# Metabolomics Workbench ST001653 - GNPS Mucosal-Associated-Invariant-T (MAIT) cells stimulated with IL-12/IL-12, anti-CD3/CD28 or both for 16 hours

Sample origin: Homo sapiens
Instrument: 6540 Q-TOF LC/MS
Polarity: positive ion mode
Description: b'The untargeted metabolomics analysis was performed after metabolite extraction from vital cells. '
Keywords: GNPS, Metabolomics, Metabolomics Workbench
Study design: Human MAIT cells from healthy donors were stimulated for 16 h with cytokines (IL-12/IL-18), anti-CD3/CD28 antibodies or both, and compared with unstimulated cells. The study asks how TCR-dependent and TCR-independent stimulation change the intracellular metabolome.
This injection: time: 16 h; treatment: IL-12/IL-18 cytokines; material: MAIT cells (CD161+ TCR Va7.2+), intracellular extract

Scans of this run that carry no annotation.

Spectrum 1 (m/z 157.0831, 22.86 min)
mz,intensity
60.9871,22
72.9359,26
72.9855,36
74.9301,44
74.9633,3
84.9606,100
85.0052,3
85.0852,5
96.9592,16
116.0250,13
116.9736,37

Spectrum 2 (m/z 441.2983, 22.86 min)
mz,intensity
60.0559,99
90.9767,65
100.1186,100
146.9093,55
188.9177,75
263.9342,41
267.1662,62
282.8555,51
296.8489,47
332.7562,55
344.7544,52
359.9135,36
409.2543,65
411.1919,70

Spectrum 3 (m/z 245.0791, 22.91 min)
mz,intensity
84.9580,100
84.9972,8
85.0651,5
114.9675,46
128.9426,37
146.0236,17
172.9324,58
203.0787,22
206.9504,28
206.9660,13

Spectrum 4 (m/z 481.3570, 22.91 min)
mz,intensity
98.9187,74
224.8820,58
249.1448,11
269.2819,20
275.1298,19
275.1481,11
314.7997,20
319.8359,35
365.2751,29
370.0111,27
396.8988,68
398.7840,27
441.7962,100
442.7961,40

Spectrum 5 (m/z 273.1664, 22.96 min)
mz,intensity
71.0842,23
84.9597,57
84.9988,4
113.9065,72
113.9581,6
157.8959,57
164.9269,17
172.9330,100
172.9803,6
193.9056,61
273.1694,10

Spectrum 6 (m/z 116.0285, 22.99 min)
mz,intensity
60.0499,4
60.9845,100
61.0162,6
62.9799,56
72.9861,47
73.0099,6
73.0226,3
75.0038,90
75.0475,3
88.0152,31

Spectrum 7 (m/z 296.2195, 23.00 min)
mz,intensity
84.9592,44
89.0583,28
97.9547,40
136.0604,63
172.0915,31
172.1303,3
200.0319,23
220.2779,12
262.7857,10
296.2193,100

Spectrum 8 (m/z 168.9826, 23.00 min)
mz,intensity
72.0789,50
72.0962,7
88.9539,25
88.9819,65
89.0034,8
89.0299,10
93.9724,51
96.9346,7
97.0825,13
100.0763,100
100.1170,8
104.9563,27
132.1459,6
140.8927,30

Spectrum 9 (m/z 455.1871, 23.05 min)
mz,intensity
62.0211,14
80.9472,100
256.8275,34
291.0570,8
332.0942,13
336.8467,12
337.9075,10
338.0809,8
342.8269,38
356.9933,42
368.7753,35
396.9366,26
421.6763,24
455.1884,77

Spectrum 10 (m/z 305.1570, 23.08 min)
mz,intensity
85.0951,4
90.9755,6
135.9229,6
136.0609,25
136.0940,3
162.0751,25
162.1306,2
172.8624,12
178.0711,7
214.9060,5
216.8380,6
223.8273,21
262.9213,17
305.1570,100

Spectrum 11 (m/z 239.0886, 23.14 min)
mz,intensity
133.9083,46
134.8937,83
134.9335,4
138.9958,40
149.0706,59
149.1240,5
149.9038,55
149.9579,4
154.0815,8
169.9407,100
169.9824,11
188.9057,15
198.1411,13
199.1003,4

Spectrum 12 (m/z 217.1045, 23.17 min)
mz,intensity
82.9457,49
102.0921,18
103.0003,9
114.9718,62
115.0010,5
128.8716,100
128.9026,8
155.8153,7
173.0796,44
194.8711,11
194.9068,2
217.1008,20

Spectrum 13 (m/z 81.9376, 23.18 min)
mz,intensity
81.9372,100
81.9671,4
82.1544,6
82.2036,13

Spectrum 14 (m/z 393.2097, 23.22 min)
mz,intensity
161.1025,22
176.1566,15
186.9005,70
258.8290,70
265.3058,100
276.8300,15
287.8506,14
298.0713,31
303.0257,26
327.7961,51
348.2589,12
384.0958,13
390.7809,28
393.2086,48

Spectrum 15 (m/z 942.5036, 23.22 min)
mz,intensity
254.8539,22
310.3540,23
454.5003,21
641.8280,56
762.6094,85
804.9422,100
835.5969,51
847.4877,52
860.5650,43
861.6277,44
869.4243,38
895.4669,48
899.4318,23
912.4651,48

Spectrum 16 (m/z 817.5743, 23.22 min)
mz,intensity
136.0585,100
221.8306,18
624.3448,18
632.7711,19
687.4163,26
707.5074,64
727.5093,20
751.6156,29
751.6443,20
752.6679,32
773.5945,86
773.7340,24
774.0325,19
801.5714,57

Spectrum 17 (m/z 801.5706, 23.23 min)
mz,intensity
80.9647,23
86.0965,96
232.9839,15
253.8440,21
618.6464,17
621.5746,17
631.5132,53
648.1055,27
684.1948,100
695.7976,34
737.7787,48
740.1869,15
759.2079,22
766.4760,89

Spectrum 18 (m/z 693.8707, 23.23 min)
mz,intensity
97.0260,100
136.0607,68
152.0526,25
283.0109,20
490.9110,34
517.8020,35
529.8434,16
568.6516,49
579.6750,67
581.1550,27
621.5855,33
630.7766,16
663.0933,52
664.6779,17

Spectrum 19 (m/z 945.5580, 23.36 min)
mz,intensity
191.0021,21
248.8956,50
780.9404,59
788.9600,34
791.0638,54
819.7035,82
834.9434,53
864.3887,81
877.4315,27
882.1489,34
893.0442,100
898.3930,62
929.4619,55
930.9262,20

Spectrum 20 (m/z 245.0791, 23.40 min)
mz,intensity
72.9359,49
79.0550,30
84.1025,10
84.9597,55
96.9378,100
97.0030,3
179.8653,51
179.9166,3
211.2697,4
211.8581,33
229.8733,83
229.9367,5
230.8448,61

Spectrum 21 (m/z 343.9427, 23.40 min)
mz,intensity
80.9647,100
89.0578,73
136.0612,99
137.0627,29
148.0599,41
164.9680,28
173.1228,41
176.0533,34
227.8412,29
266.2891,53
290.8153,78
302.7833,38
320.7504,83
340.8454,48

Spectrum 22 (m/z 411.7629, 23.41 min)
mz,intensity
75.8798,23
97.0282,46
109.9803,22
112.0507,68
136.0620,35
139.0225,46
261.7766,31
280.7867,37
286.7944,46
299.8306,66
306.7653,100
313.2542,54
372.7767,31
387.1429,16

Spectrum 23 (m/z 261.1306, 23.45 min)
mz,intensity
97.9694,49
111.8924,58
127.9174,37
136.0612,65
145.9313,47
151.9208,100
155.9734,37
156.8890,73
157.8706,41
182.9355,41
188.9111,38
212.9465,47
224.9323,44
261.1292,65

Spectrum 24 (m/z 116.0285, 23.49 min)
mz,intensity
60.9865,89
61.0194,7
61.0475,20
62.9291,58
62.9617,5
62.9796,23
67.9352,27
71.9291,100
72.9363,23
75.0024,23
75.0266,6
75.0881,7
88.0126,45
88.9818,45

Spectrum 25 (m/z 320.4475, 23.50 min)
mz,intensity
117.8998,15
130.0494,20
136.0602,100
152.0578,18
156.8886,31
164.0515,54
177.0647,22
178.1897,11
245.8489,38
254.8275,40
254.8581,8
261.8718,10
262.7903,8
268.3018,13

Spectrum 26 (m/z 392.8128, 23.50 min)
mz,intensity
65.0728,11
112.0150,100
112.0660,4
196.2083,6
200.8857,15
215.7865,56
229.1528,31
300.8666,14
301.7850,10
328.8007,30
335.2999,24
348.8669,6
354.7391,61
354.7857,5

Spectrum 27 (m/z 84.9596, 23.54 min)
mz,intensity
64.2464,4
69.4914,100
69.5262,5
72.9357,28
84.9571,41

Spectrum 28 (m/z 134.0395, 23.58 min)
mz,intensity
60.9859,100
62.9834,24
63.0086,3
75.0023,39
75.0266,4
88.9966,19
95.0080,19
104.0067,28
107.9488,18
118.9192,14
119.0081,7

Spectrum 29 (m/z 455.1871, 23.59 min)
mz,intensity
97.0275,100
137.1231,14
158.8758,9
323.7401,13
343.7128,16
343.8568,21
352.3013,66
363.2424,50
369.7529,63
395.0931,17
396.7374,12
398.0965,11
402.3633,22
455.1872,13

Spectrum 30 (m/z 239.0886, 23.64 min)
mz,intensity
83.9293,57
99.0285,13
152.9038,66
152.9216,96
152.9689,3
165.0565,5
169.9047,100
198.0865,7
229.1182,15
231.0655,13
231.0813,8
239.0876,13

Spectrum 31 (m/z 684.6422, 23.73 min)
mz,intensity
60.0424,31
97.0285,100
97.0547,7
110.0417,23
136.0584,47
366.0270,10
394.7521,10
414.5072,26
419.7417,7
456.8361,8
587.5340,23
623.2592,25
623.9274,9
625.1727,16

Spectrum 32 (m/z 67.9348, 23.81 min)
mz,intensity
62.6474,100

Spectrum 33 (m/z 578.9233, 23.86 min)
mz,intensity
80.0483,100
85.0295,51
136.0593,55
171.0823,25
192.0501,41
349.9088,23
445.7868,16
447.8818,35
469.9644,13
480.1599,49
481.9455,13
495.7831,45
501.7176,40
551.6414,21

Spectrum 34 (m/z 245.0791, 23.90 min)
mz,intensity
68.9423,35
113.9097,10
114.9378,54
119.9969,15
147.9074,23
155.9644,10
170.8642,12
185.9063,31
188.9008,38
190.9176,78
220.0778,18
226.9284,100
227.7930,9
227.8472,38

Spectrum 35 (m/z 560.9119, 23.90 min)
mz,intensity
164.0586,61
232.0770,38
271.0123,18
291.7720,24
351.9624,52
457.4392,50
484.7291,15
494.4249,20
505.1015,91
517.7069,17
519.9899,24
523.1349,100
523.1805,15
541.8973,28

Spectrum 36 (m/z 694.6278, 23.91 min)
mz,intensity
85.0283,20
85.0796,28
157.9730,30
362.7658,9
437.8327,24
488.7550,12
590.7164,23
598.8786,27
607.7726,37
614.8199,37
635.0519,100
659.0380,18
659.7527,10
671.7637,19

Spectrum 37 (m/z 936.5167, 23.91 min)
mz,intensity
136.0589,100
136.1145,5
149.0235,58
149.0502,12
158.8578,11
549.3172,8
584.1978,4
632.3065,11
788.7372,27
819.5256,7
869.7322,7
881.5919,9
883.0499,6
901.5063,21

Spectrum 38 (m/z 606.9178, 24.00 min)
mz,intensity
97.0277,100
97.0511,14
136.0616,20
154.8603,41
188.1906,18
188.8728,22
378.8950,44
446.8758,25
447.2207,13
525.1385,94
529.1446,42
551.7440,37
561.3237,87
592.7213,18

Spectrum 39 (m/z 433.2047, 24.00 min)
mz,intensity
72.0966,13
74.9338,24
136.0603,100
136.0930,9
156.0730,19
182.0133,7
190.8387,13
198.2395,7
218.9230,10
359.7447,34
361.8745,59
364.2742,75
378.7013,12
398.8356,11
